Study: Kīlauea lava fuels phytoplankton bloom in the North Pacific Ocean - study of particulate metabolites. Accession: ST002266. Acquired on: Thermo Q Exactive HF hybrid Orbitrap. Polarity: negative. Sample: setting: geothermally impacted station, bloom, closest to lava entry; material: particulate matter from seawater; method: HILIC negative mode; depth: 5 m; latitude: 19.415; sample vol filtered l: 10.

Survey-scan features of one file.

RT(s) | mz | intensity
1114 | 166.0537 | 3.9e5
1125 | 94.9795 | 1.3e6
1126 | 125.8991 | 3.7e5
1128 | 61.1145 | 4.4e5
1128 | 107.0352 | 4.2e5
1130 | 106.0400 | 1.3e6
1130 | 60.9831 | 6.3e5
1130 | 109.0396 | 4.4e5
1132 | 96.9590 | 1.3e6
1135 | 238.8918 | 1.3e6
1139 | 61.1147 | 4.4e5
1140 | 60.9828 | 6.0e5
1143 | 60.9831 | 7.1e5
1144 | 61.0017 | 4.7e5
1144 | 60.8695 | 4.5e5
1147 | 164.9388 | 3.8e5
1148 | 74.9926 | 9.4e5
1149 | 114.9352 | 4.0e5
1154 | 96.9590 | 9.6e5
1161 | 114.9352 | 3.9e5
1166 | 60.9829 | 6.4e5
1167 | 106.0400 | 9.7e5
1167 | 107.0352 | 6.1e5
1169 | 114.9352 | 3.8e5
1173 | 74.9926 | 8.7e5
1174 | 106.0400 | 1.2e6
1174 | 107.0353 | 5.1e5
1175 | 61.0169 | 4.6e5
1177 | 60.9830 | 6.3e5
1179 | 61.9952 | 5.9e6
1181 | 106.0400 | 1.0e6
1181 | 107.0352 | 4.1e5
1187 | 83.0239 | 4.2e5
1189 | 60.9831 | 6.1e5
1198 | 61.1146 | 4.3e5
1198 | 60.8694 | 4.0e5
1202 | 222.9299 | 4.1e5
1203 | 106.0400 | 1.3e6
1203 | 107.0352 | 5.5e5
1205 | 74.9926 | 1.0e6
1205 | 60.9829 | 6.1e5
1210 | 116.9275 | 9.2e5
1211 | 106.0400 | 9.4e5
1212 | 107.0352 | 4.7e5
1212 | 61.1146 | 3.9e5
1213 | 61.0169 | 4.4e5
1216 | 94.9795 | 1.2e6
1219 | 106.0400 | 1.8e6
1219 | 107.0352 | 9.3e5
1219 | 109.0396 | 4.8e5
1231 | 90.9702 | 3.3e6
1232 | 61.1146 | 4.8e5
1234 | 62.9961 | 4.2e6
1234 | 114.9352 | 3.7e5
1236 | 60.8697 | 3.8e5
1238 | 60.9827 | 5.4e5
1241 | 148.9610 | 6.4e5
1242 | 60.8699 | 3.8e5
1246 | 60.9831 | 5.8e5
1248 | 94.9795 | 1.1e6
1249 | 60.8694 | 4.6e5
1251 | 114.9352 | 3.8e5
1253 | 106.0400 | 1.8e6
1253 | 107.0352 | 5.1e5
1253 | 109.0397 | 4.7e5
1258 | 61.0169 | 5.2e5
1261 | 60.9829 | 6.6e5
1266 | 80.9640 | 7.3e5
1281 | 61.1146 | 4.5e5
1281 | 60.8699 | 4.2e5
1292 | 145.0512 | 2.0e6
1292 | 171.0671 | 5.1e5
1292 | 144.0559 | 4.1e5
